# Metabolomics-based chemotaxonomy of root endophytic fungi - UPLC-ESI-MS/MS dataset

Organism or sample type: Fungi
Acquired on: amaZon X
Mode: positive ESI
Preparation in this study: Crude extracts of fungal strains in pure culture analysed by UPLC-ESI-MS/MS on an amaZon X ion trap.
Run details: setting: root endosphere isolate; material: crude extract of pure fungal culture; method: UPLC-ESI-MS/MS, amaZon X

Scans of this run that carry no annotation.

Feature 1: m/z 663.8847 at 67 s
<peaks>
495.2368;11%
495.4083;5%
496.2273;4%
520.8373;5%
551.2573;64%
552.3023;24%
553.3439;5%
607.2853;100%
607.6255;5%
608.2467;46%
609.2899;9%
617.7964;5%
642.2563;6%
</peaks>

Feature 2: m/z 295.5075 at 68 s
<peaks>
179.0844;20%
194.9907;17%
209.9909;33%
223.1706;14%
231.1783;17%
237.9290;13%
239.1048;100%
240.1782;21%
243.1469;23%
248.1467;15%
251.2059;28%
253.1569;85%
255.2405;17%
260.0841;26%
275.0274;13%
277.0891;45%
278.2425;39%
279.0050;32%
279.2331;38%
281.0845;29%
286.8730;49%
291.7718;18%
</peaks>

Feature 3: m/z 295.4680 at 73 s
<peaks>
122.9991;26%
161.0936;36%
169.1116;18%
179.0448;22%
180.0529;54%
211.1824;34%
223.0227;22%
224.1416;26%
235.1156;39%
235.8968;32%
239.1860;100%
251.1577;24%
252.0219;52%
253.0735;82%
266.8986;20%
267.0880;21%
268.2718;34%
277.0085;83%
277.7789;34%
278.0734;23%
279.2408;56%
289.8684;32%
</peaks>

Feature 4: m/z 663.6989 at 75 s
<peaks>
495.1581;9%
497.1513;5%
551.2510;53%
552.2659;22%
553.2238;7%
571.0793;5%
599.7119;5%
600.8970;4%
607.3092;100%
607.5981;8%
608.3143;28%
609.3529;10%
611.7092;6%
647.2629;6%
</peaks>

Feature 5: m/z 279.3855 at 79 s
<peaks>
121.0745;22%
133.0209;18%
156.0218;46%
167.1447;49%
180.1212;100%
205.9621;40%
206.8969;41%
214.9602;31%
216.0859;39%
219.0618;49%
220.0843;45%
234.9445;32%
236.0534;23%
243.1469;38%
253.1154;41%
254.7409;60%
255.8804;27%
259.8414;22%
260.1807;58%
261.7727;30%
262.0590;28%
263.2950;84%
</peaks>

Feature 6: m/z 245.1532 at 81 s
<peaks>
119.1154;5%
120.0838;44%
132.0760;18%
134.0785;11%
138.0372;10%
144.1777;7%
149.1155;19%
172.1151;6%
173.0992;33%
180.9282;9%
185.2092;16%
199.0217;7%
202.9900;7%
203.9579;5%
213.0221;5%
214.0529;14%
217.0600;100%
218.1005;10%
224.0505;8%
226.0217;8%
226.9914;13%
228.0811;25%
</peaks>

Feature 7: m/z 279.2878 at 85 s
<peaks>
113.1423;21%
149.0850;100%
168.0532;16%
180.0723;46%
182.1462;16%
201.0218;17%
205.0225;51%
215.0596;12%
218.9689;38%
219.1784;12%
219.9946;43%
220.9298;20%
234.9019;38%
236.0531;29%
237.0235;13%
239.0990;30%
245.2363;57%
250.0530;21%
260.0211;31%
261.1527;21%
263.0867;54%
269.8347;13%
</peaks>

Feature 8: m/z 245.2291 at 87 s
<peaks>
120.1486;100%
125.1468;12%
131.0218;17%
131.9904;15%
151.1111;11%
153.1146;5%
161.1557;20%
163.0593;10%
170.0521;6%
186.1451;16%
198.0532;8%
200.0601;15%
203.7799;17%
203.9324;13%
213.0521;8%
217.1369;86%
221.7418;13%
222.9281;25%
223.1674;6%
226.0638;29%
228.2091;22%
229.0530;11%
</peaks>

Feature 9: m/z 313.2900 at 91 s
<peaks>
109.1375;37%
110.0842;65%
117.0935;43%
123.0949;57%
129.0763;55%
133.0524;38%
149.1320;47%
151.0864;41%
179.0521;75%
206.9599;37%
236.8656;38%
241.1477;37%
257.1154;100%
265.1469;45%
267.0842;27%
267.8973;52%
288.2099;67%
292.3340;69%
295.2830;60%
296.0699;63%
296.9601;68%
300.8658;28%
</peaks>

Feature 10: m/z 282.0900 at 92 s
<peaks>
114.1090;13%
119.0856;15%
137.1049;18%
139.0051;14%
149.1143;15%
151.0050;13%
159.1157;10%
169.1154;7%
175.0815;9%
217.0204;9%
218.9351;18%
237.8018;9%
240.8976;8%
245.1402;21%
247.2342;100%
248.2483;12%
248.7728;8%
253.0223;9%
263.0408;13%
263.3187;11%
263.9611;18%
265.1739;78%
</peaks>

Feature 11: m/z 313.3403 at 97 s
<peaks>
109.1154;54%
137.1469;25%
151.1465;18%
152.1159;17%
172.1154;42%
199.0462;36%
205.1467;35%
213.1430;18%
239.2790;29%
257.2519;100%
267.9809;43%
269.0689;17%
279.1469;26%
286.3368;21%
287.0217;15%
293.8966;13%
294.8741;22%
295.1216;16%
295.7883;67%
296.1727;28%
296.9281;19%
309.2811;29%
</peaks>

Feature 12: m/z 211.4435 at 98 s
<peaks>
159.9263;14%
167.9903;34%
170.0828;14%
177.0849;17%
183.1311;86%
191.8969;20%
193.1783;100%
193.8619;6%
194.1233;41%
194.9909;31%
</peaks>

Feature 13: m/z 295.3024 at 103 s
<peaks>
163.1781;29%
183.0842;32%
205.1157;15%
209.1776;21%
210.8342;18%
220.9770;54%
236.7741;21%
239.1179;100%
239.8967;26%
247.8784;27%
253.0277;31%
253.2317;34%
254.2768;16%
267.0342;26%
269.9603;40%
271.7043;25%
272.9597;17%
275.9243;15%
276.8031;21%
277.1393;82%
278.2390;17%
279.1724;16%
</peaks>

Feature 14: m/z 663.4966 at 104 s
<peaks>
452.8718;5%
495.1661;16%
496.3207;7%
551.2549;74%
552.2604;37%
553.2246;13%
580.8655;5%
603.3350;5%
606.9900;7%
607.2815;100%
608.3202;48%
608.6537;5%
609.2548;8%
616.9927;7%
617.7930;13%
631.0225;7%
632.8031;6%
643.3316;7%
647.1945;6%
647.4355;5%
649.7407;10%
661.6603;6%
</peaks>

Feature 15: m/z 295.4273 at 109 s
<peaks>
113.1461;30%
135.0220;25%
151.0216;9%
169.0757;29%
179.1471;9%
183.1469;18%
195.0844;11%
207.0119;23%
223.1289;16%
238.1154;14%
239.1793;100%
245.7713;11%
248.0529;10%
251.1420;10%
253.2689;17%
261.2405;20%
267.1470;10%
273.0863;17%
275.8133;14%
276.2205;17%
277.3174;39%
292.9905;13%
</peaks>

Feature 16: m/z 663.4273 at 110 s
<peaks>
307.9316;5%
317.3300;5%
439.8344;4%
452.7739;7%
495.2629;11%
519.2407;5%
551.2539;70%
551.4755;6%
552.2314;13%
588.8031;4%
604.8578;7%
606.5847;5%
607.2968;100%
608.2792;22%
609.2435;5%
613.9077;7%
616.2753;5%
619.5844;5%
622.0531;5%
634.3969;5%
642.5928;4%
648.3657;7%
</peaks>

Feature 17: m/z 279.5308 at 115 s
<peaks>
149.0531;22%
156.1468;20%
179.8868;21%
187.0526;15%
190.0217;25%
208.2094;26%
218.9448;100%
230.0217;16%
233.0591;21%
234.8283;33%
235.9461;25%
237.9285;27%
245.2808;37%
245.7410;19%
250.0844;15%
252.1500;18%
258.3031;13%
258.7719;17%
260.2018;25%
261.0775;14%
262.9947;13%
263.1707;18%
</peaks>

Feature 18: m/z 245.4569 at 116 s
<peaks>
115.0532;18%
134.1472;9%
147.0819;10%
172.9846;27%
181.0272;14%
199.9779;65%
201.0840;9%
203.2566;21%
203.9514;11%
204.8963;12%
217.1344;100%
218.1318;13%
218.9478;33%
225.9277;16%
227.1128;10%
228.8192;13%
228.9797;10%
</peaks>

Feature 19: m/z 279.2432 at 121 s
<peaks>
123.0218;70%
147.1785;20%
149.1263;44%
165.1156;32%
171.0531;32%
180.0527;40%
192.0217;62%
202.9899;24%
204.8348;90%
207.0218;29%
219.0328;62%
233.0354;25%
243.2223;43%
245.2232;100%
249.9277;48%
250.8027;22%
258.0542;52%
260.1317;39%
260.7784;41%
261.0298;50%
262.2463;22%
263.0237;43%
</peaks>

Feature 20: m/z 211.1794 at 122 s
<peaks>
137.1160;17%
144.9537;6%
145.8335;32%
150.8651;17%
152.1464;31%
165.0203;13%
183.0555;100%
191.1477;39%
191.8342;11%
192.8970;23%
</peaks>

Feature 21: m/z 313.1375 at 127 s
<peaks>
109.1456;25%
125.1156;21%
128.0221;25%
137.1579;28%
158.0531;38%
172.0532;28%
190.9733;27%
206.0499;20%
252.0530;37%
257.2374;100%
263.9281;28%
268.0453;37%
269.9307;48%
283.9795;31%
285.8082;41%
287.0028;34%
293.8839;32%
294.3653;19%
296.2408;35%
297.0441;38%
299.9907;31%
311.3345;33%
</peaks>

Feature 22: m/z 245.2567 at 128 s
<peaks>
120.0754;85%
123.0844;7%
144.0526;18%
176.1778;8%
189.1432;6%
200.0842;14%
204.7825;8%
216.7725;20%
217.1080;100%
226.2309;8%
227.2235;22%
228.8655;10%
230.9905;23%
233.9279;29%
235.0522;7%
</peaks>

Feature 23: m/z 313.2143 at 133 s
<peaks>
108.9993;43%
125.0851;19%
132.1159;28%
149.1462;35%
182.1153;18%
190.9531;20%
204.8658;42%
214.0844;36%
219.2406;27%
222.2126;25%
233.9281;19%
238.9775;34%
254.8969;35%
283.9592;50%
285.8820;69%
288.9905;39%
292.2095;33%
293.8047;20%
297.0774;35%
303.3655;36%
304.9292;100%
309.8655;34%
</peaks>

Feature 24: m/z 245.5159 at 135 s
<peaks>
107.1372;31%
120.0748;71%
138.1293;21%
184.0518;4%
185.0841;25%
185.8651;7%
187.0013;16%
189.0529;11%
199.0033;12%
199.9590;6%
203.8445;26%
217.1277;100%
217.9605;33%
226.1156;7%
226.8394;22%
228.1501;18%
229.0845;19%
</peaks>

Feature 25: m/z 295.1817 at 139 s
<peaks>
139.1588;52%
175.0532;22%
210.9904;35%
211.2185;24%
223.1521;72%
226.0533;52%
227.9904;26%
232.0842;26%
239.0764;100%
248.8342;22%
252.1027;42%
253.1655;54%
254.1149;39%
265.9279;28%
270.9590;24%
275.8126;26%
276.7756;23%
277.2101;75%
277.9573;53%
278.9370;31%
279.0887;29%
285.1157;45%
</peaks>

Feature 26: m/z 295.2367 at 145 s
<peaks>
101.0847;17%
130.1154;28%
141.0303;43%
144.9590;22%
190.9275;19%
208.0569;18%
218.8676;41%
222.9436;21%
232.9599;20%
235.0533;32%
239.1781;65%
253.0852;18%
254.1578;42%
258.1780;24%
268.3148;19%
276.0460;31%
276.9379;100%
277.2381;21%
278.1155;19%
278.9309;26%
282.9341;26%
284.8262;15%
</peaks>

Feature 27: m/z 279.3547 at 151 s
<peaks>
135.1466;24%
146.9284;15%
153.0202;38%
183.2093;21%
196.8604;19%
201.1031;24%
216.7729;33%
217.0328;18%
218.9846;78%
220.0518;18%
228.9281;24%
234.8739;29%
245.1778;22%
249.8045;16%
250.9728;46%
252.8712;42%
260.0220;34%
261.0195;48%
261.2862;18%
263.1933;100%
265.9590;31%
275.0219;18%
</peaks>

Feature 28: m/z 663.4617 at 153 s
<peaks>
399.9446;5%
471.7177;5%
494.7409;4%
495.1914;24%
496.1630;9%
551.2925;35%
552.2357;17%
589.9720;5%
598.8187;4%
606.6534;4%
607.2858;100%
608.3903;25%
609.2198;4%
615.9954;7%
616.7112;5%
617.0815;5%
624.3656;5%
627.0509;5%
638.8941;5%
643.7037;7%
645.7884;4%
653.5898;8%
</peaks>

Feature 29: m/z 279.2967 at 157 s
<peaks>
122.0759;28%
149.0249;34%
153.0523;11%
167.0218;10%
175.1781;15%
180.0886;22%
197.1778;10%
198.9283;10%
200.9900;9%
204.0842;14%
205.9901;17%
219.0260;100%
219.9998;17%
220.9584;15%
234.0218;8%
234.9295;27%
249.9278;13%
254.2104;11%
258.8030;14%
261.0220;68%
263.2205;19%
264.1159;12%
</peaks>

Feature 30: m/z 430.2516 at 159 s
<peaks>
194.1219;25%
262.0335;16%
285.8968;21%
288.9284;13%
299.8969;16%
310.1588;100%
311.1018;16%
312.0530;25%
321.7726;14%
329.1304;15%
350.9282;15%
367.2314;17%
382.9679;26%
384.1436;36%
385.1846;28%
387.8994;18%
390.7648;14%
401.9747;25%
403.0074;45%
413.1746;33%
413.7426;15%
421.4327;17%
</peaks>

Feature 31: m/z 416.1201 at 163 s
<peaks>
172.0655;15%
228.0956;33%
229.1114;11%
230.1923;4%
245.0945;100%
246.2197;10%
310.2645;6%
342.2441;4%
345.8033;5%
352.1660;7%
358.2880;5%
372.0360;4%
387.1594;7%
389.0507;5%
394.3030;4%
395.0843;5%
397.1073;21%
398.2127;15%
398.9228;8%
408.8179;9%
411.2407;4%
412.7366;5%
</peaks>

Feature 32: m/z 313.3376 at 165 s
<peaks>
102.9804;20%
147.0531;24%
151.0537;19%
152.0532;17%
169.0502;18%
177.0215;54%
178.0254;100%
196.0219;30%
197.1467;21%
201.9907;18%
220.8031;28%
227.1157;23%
240.1155;24%
252.9906;28%
253.9358;26%
258.0839;17%
283.0846;21%
294.0182;24%
295.1876;23%
295.9802;72%
296.3693;21%
298.8966;17%
</peaks>

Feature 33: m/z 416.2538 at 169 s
<peaks>
119.1154;29%
153.0217;25%
172.0085;22%
228.1496;96%
245.0556;100%
300.2042;27%
342.8973;26%
352.0943;36%
368.9147;35%
369.2986;23%
375.7769;51%
377.9449;26%
380.9910;31%
386.9506;33%
387.1544;92%
387.8593;33%
390.7984;32%
395.0552;27%
396.7461;30%
397.1441;96%
398.1794;43%
400.2032;36%
</peaks>

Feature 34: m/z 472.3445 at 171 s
<peaks>
233.9771;36%
261.9958;25%
264.0152;22%
281.9794;26%
310.1145;56%
316.1781;18%
398.1598;21%
410.1757;19%
414.0379;31%
421.2097;18%
422.4958;24%
425.8702;28%
442.9362;32%
444.1487;100%
445.1910;38%
448.1395;17%
451.7030;17%
452.9540;24%
454.1056;39%
455.0938;30%
456.2738;21%
458.9391;21%
</peaks>

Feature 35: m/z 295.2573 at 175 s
<peaks>
169.0507;23%
179.0841;44%
191.0065;57%
203.0844;22%
205.1778;17%
221.0000;35%
222.9953;41%
236.1157;49%
238.9277;24%
239.1199;31%
240.7711;19%
248.9422;29%
249.2149;22%
249.9214;73%
253.2990;26%
264.9914;19%
266.8830;27%
267.8824;21%
277.0659;48%
278.0175;22%
279.2137;100%
290.9908;18%
</peaks>

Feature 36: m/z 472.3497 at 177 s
<peaks>
233.9493;40%
240.0536;35%
261.9781;55%
281.8956;100%
310.0630;78%
310.2657;31%
311.1010;33%
319.0563;32%
364.8524;27%
372.9876;28%
425.2592;35%
427.2498;47%
428.1519;28%
430.2673;42%
431.8050;29%
433.4036;27%
441.4246;30%
443.0024;33%
444.2101;99%
445.2281;69%
453.9070;24%
455.9482;29%
</peaks>

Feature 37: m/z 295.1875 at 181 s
<peaks>
157.1151;20%
169.1781;28%
176.8968;34%
211.1470;59%
220.9575;20%
229.2721;33%
238.9293;22%
239.1777;82%
246.9911;22%
249.9599;31%
251.0462;42%
251.2135;18%
253.1875;55%
265.1786;23%
266.1796;41%
268.0612;26%
272.9594;20%
273.3053;25%
275.9915;100%
277.0587;40%
278.1783;49%
291.9413;25%
</peaks>

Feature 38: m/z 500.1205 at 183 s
<peaks>
233.9729;44%
331.1803;20%
336.0989;33%
337.1664;30%
338.1355;48%
339.0783;20%
355.8664;19%
387.7405;27%
422.8368;19%
438.9553;22%
445.2105;17%
449.3671;15%
455.9998;22%
470.2979;19%
471.3211;30%
472.2090;100%
473.2621;69%
480.9421;30%
482.1586;22%
484.0395;25%
489.9174;19%
492.7405;16%
</peaks>

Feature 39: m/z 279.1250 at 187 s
<peaks>
149.9907;38%
163.1646;31%
173.1364;26%
180.0313;22%
185.8605;21%
200.9945;24%
203.9282;19%
216.9837;55%
219.0841;100%
219.7790;21%
233.0035;33%
234.0571;25%
234.8715;59%
236.9282;23%
241.1156;20%
250.8658;28%
251.8465;37%
252.9560;25%
256.7719;19%
262.0432;30%
263.1776;49%
275.9905;26%
</peaks>

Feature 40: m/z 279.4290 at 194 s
<peaks>
114.1155;35%
137.0565;30%
165.2096;61%
180.0244;46%
180.8643;38%
187.1323;32%
200.9758;89%
204.0532;55%
219.0766;100%
219.9309;91%
222.0219;33%
225.2683;38%
233.1547;41%
234.8143;89%
234.9717;47%
244.8656;33%
252.9023;33%
254.8067;46%
257.9490;38%
263.9776;43%
266.7831;45%
277.0217;35%
</peaks>

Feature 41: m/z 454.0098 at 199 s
<peaks>
219.1306;16%
237.1156;14%
263.9876;100%
264.9055;16%
285.1256;15%
288.0850;18%
291.9767;22%
300.0587;61%
301.0576;16%
303.9172;21%
325.9770;15%
378.8436;24%
407.9144;14%
426.1747;36%
432.1706;13%
433.8871;15%
434.3024;16%
434.7870;16%
435.0942;36%
435.4335;14%
436.0957;18%
438.1602;15%
</peaks>

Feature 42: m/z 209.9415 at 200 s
<peaks>
153.0446;11%
181.1182;100%
182.1513;8%
190.1816;5%
190.9535;34%
</peaks>

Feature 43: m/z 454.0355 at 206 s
<peaks>
246.7404;30%
264.0070;100%
282.8278;27%
291.9917;62%
300.0176;32%
301.0156;47%
340.1394;30%
346.1314;24%
352.9908;27%
378.8676;68%
415.4911;33%
424.9315;49%
425.7915;25%
427.0543;57%
432.9911;24%
434.1236;37%
434.9859;56%
435.1751;25%
436.1400;77%
437.0718;75%
437.8843;64%
444.2684;37%
</peaks>

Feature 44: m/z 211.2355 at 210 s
<peaks>
109.1251;17%
111.1457;20%
115.0534;15%
126.1469;17%
127.0841;17%
150.9597;12%
153.1591;18%
154.0380;14%
155.0843;31%
164.0221;26%
167.2088;18%
181.1189;100%
183.1429;63%
191.1107;38%
191.8973;23%
193.0422;62%
193.9783;48%
</peaks>

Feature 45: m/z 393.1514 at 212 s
<peaks>
216.0284;24%
261.9342;25%
263.0597;9%
292.0515;8%
300.1074;100%
301.0950;19%
318.0809;9%
319.9679;12%
324.1155;7%
333.0860;8%
347.9839;11%
361.0053;28%
362.1385;10%
364.0180;8%
364.9917;12%
365.9485;10%
373.9471;11%
374.1876;8%
375.1081;58%
376.0249;14%
376.9960;7%
377.3214;10%
</peaks>

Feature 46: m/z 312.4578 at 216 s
<peaks>
145.0891;66%
146.0666;7%
175.1047;4%
176.0556;6%
177.0454;100%
178.0789;9%
188.0123;75%
189.0410;7%
</peaks>

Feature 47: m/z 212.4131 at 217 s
<peaks>
101.0938;7%
110.1157;8%
123.1448;23%
125.1468;33%
127.1461;10%
142.9904;18%
155.0531;9%
165.2090;13%
166.0889;10%
167.0216;13%
170.1659;21%
171.1783;10%
182.9905;16%
193.1773;12%
194.0979;100%
194.9296;24%
</peaks>

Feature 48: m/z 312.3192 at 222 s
<peaks>
117.1262;9%
145.0793;51%
146.1193;14%
175.1574;15%
177.0364;100%
178.1589;5%
188.0245;59%
209.0531;6%
218.0091;10%
221.9831;6%
231.0542;6%
239.0905;6%
255.1155;6%
266.8854;8%
283.0044;10%
285.9283;6%
288.7291;10%
291.8586;11%
293.0580;20%
295.1433;8%
296.9622;6%
302.9281;7%
</peaks>

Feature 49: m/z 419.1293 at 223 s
<peaks>
165.0437;5%
274.1378;30%
292.1263;9%
316.2892;4%
389.0000;4%
391.0587;10%
400.1607;6%
401.1587;100%
402.1075;25%
402.6668;4%
410.9907;5%
</peaks>

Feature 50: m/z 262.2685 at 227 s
<peaks>
157.9242;100%
171.9449;12%
175.9458;44%
177.0690;18%
178.1406;11%
187.9557;17%
189.8918;39%
193.9190;14%
203.9336;95%
204.8804;14%
206.9693;8%
217.1655;17%
217.9051;74%
218.9487;13%
221.8746;26%
222.0042;10%
231.1468;9%
233.0558;8%
233.9774;89%
234.9925;59%
246.1088;13%
259.8031;8%
</peaks>

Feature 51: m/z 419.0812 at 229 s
<peaks>
172.9937;7%
235.9873;7%
274.0914;18%
292.0234;17%
297.9286;6%
335.2095;6%
347.1205;6%
359.9192;5%
371.8676;7%
373.1249;5%
374.2722;5%
379.8968;6%
382.1108;7%
390.0175;8%
395.8943;7%
399.0834;5%
399.8614;6%
401.1214;100%
402.1208;8%
403.0805;10%
410.3916;7%
412.0750;6%
</peaks>

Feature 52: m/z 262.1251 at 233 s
<peaks>
130.0350;8%
135.9421;10%
157.9901;81%
163.9745;14%
175.9376;38%
182.0528;10%
184.8966;7%
189.9431;19%
190.9392;8%
194.0753;10%
203.0275;10%
203.9549;100%
216.0406;8%
217.9367;69%
218.8971;10%
221.8708;11%
232.9766;12%
233.9385;97%
234.9974;20%
243.0743;8%
244.1073;12%
255.7102;8%
</peaks>

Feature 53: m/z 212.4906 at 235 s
<peaks>
111.1472;27%
144.8301;4%
163.0213;6%
166.1458;8%
169.9939;31%
181.0530;26%
183.1050;85%
193.0845;100%
193.8965;25%
198.1147;19%
</peaks>

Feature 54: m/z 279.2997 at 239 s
<peaks>
155.0529;71%
156.0838;31%
178.0844;48%
180.1147;81%
182.0275;36%
200.9599;48%
208.9343;44%
220.9370;59%
232.0828;62%
234.8601;78%
237.9921;32%
245.2880;67%
247.0841;35%
250.0503;41%
250.9482;90%
255.7754;37%
261.1327;100%
262.0300;38%
262.2053;44%
263.0667;54%
263.2559;42%
269.0218;34%
</peaks>

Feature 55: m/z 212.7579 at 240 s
<peaks>
110.9278;13%
137.0526;11%
147.0837;6%
150.9594;18%
152.1469;12%
155.0399;60%
166.0555;19%
169.9890;4%
177.2096;17%
181.0535;18%
183.1010;100%
193.9024;25%
195.1158;8%
196.0529;30%
208.8740;11%
</peaks>

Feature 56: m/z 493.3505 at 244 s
<peaks>
152.9760;6%
208.8976;6%
259.0057;33%
260.0165;5%
343.9924;17%
358.0829;54%
359.0776;6%
376.1350;9%
403.7744;8%
404.0504;41%
405.0160;6%
428.1423;6%
430.1476;6%
447.2042;10%
449.1599;9%
471.1830;6%
473.8866;7%
474.1779;6%
475.1935;100%
476.1777;29%
477.0852;7%
483.5768;5%
</peaks>

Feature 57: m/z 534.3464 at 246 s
<peaks>
287.8969;11%
292.1201;25%
343.0339;19%
344.8354;18%
347.0761;13%
402.1626;100%
403.1241;29%
461.0541;11%
473.7503;14%
480.9616;11%
487.8343;12%
490.0119;14%
493.8207;12%
499.1709;23%
506.6591;22%
511.3971;11%
515.9727;18%
516.1681;11%
517.0998;25%
517.6282;15%
517.8618;13%
518.1044;18%
</peaks>

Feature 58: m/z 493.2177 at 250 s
<peaks>
231.0313;16%
249.0599;8%
258.9985;21%
277.0405;6%
322.0405;6%
344.0513;19%
348.1107;8%
358.0799;69%
359.1184;10%
361.9150;5%
404.0549;55%
420.9524;7%
431.9704;6%
449.1786;5%
466.8496;6%
474.1975;7%
475.1206;100%
475.5149;5%
476.1496;32%
477.0032;7%
477.2246;6%
478.3985;5%
</peaks>

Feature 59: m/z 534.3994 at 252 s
<peaks>
221.0676;5%
261.9951;18%
290.9524;8%
291.9865;11%
396.9906;5%
401.1140;6%
402.0778;100%
403.0939;22%
404.1356;6%
411.0987;6%
442.1006;5%
462.0327;6%
473.1179;5%
476.2246;5%
487.0463;6%
490.0682;11%
495.5531;7%
506.1931;6%
514.8809;11%
517.0978;10%
518.1830;8%
525.0043;8%
</peaks>

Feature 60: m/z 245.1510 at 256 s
<peaks>
121.1278;4%
131.0844;12%
142.1779;5%
153.0851;5%
173.0352;10%
174.0085;13%
188.7744;6%
189.0370;5%
215.8972;4%
217.1273;100%
218.0250;6%
221.9168;10%
227.1980;12%
228.0399;18%
235.0221;5%
235.2436;13%
</peaks>

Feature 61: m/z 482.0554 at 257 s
<peaks>
264.0294;26%
283.8833;13%
291.9830;100%
303.9279;12%
312.0240;11%
314.2688;17%
336.7364;25%
386.7104;13%
397.6774;12%
419.0714;11%
435.0002;16%
436.7731;11%
437.1181;25%
447.0220;13%
454.0477;16%
455.9284;13%
461.9580;14%
463.0390;21%
464.0598;15%
465.0793;12%
466.0500;11%
466.2395;11%
</peaks>

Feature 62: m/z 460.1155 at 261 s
<peaks>
205.0698;7%
249.0571;4%
261.9592;13%
263.0074;14%
291.9698;11%
292.9277;6%
316.1280;12%
334.1212;5%
386.0521;5%
396.9334;4%
415.1708;39%
416.1944;8%
425.2067;7%
431.1964;4%
433.1887;13%
441.1229;6%
442.0186;5%
443.1770;100%
444.1164;10%
</peaks>

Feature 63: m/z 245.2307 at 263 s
<peaks>
120.1378;73%
138.0916;9%
144.0825;5%
172.0842;5%
173.0217;6%
186.9254;4%
199.0217;9%
204.1079;9%
212.1718;12%
217.1295;100%
218.1316;58%
226.1143;18%
227.1367;21%
227.9905;10%
</peaks>
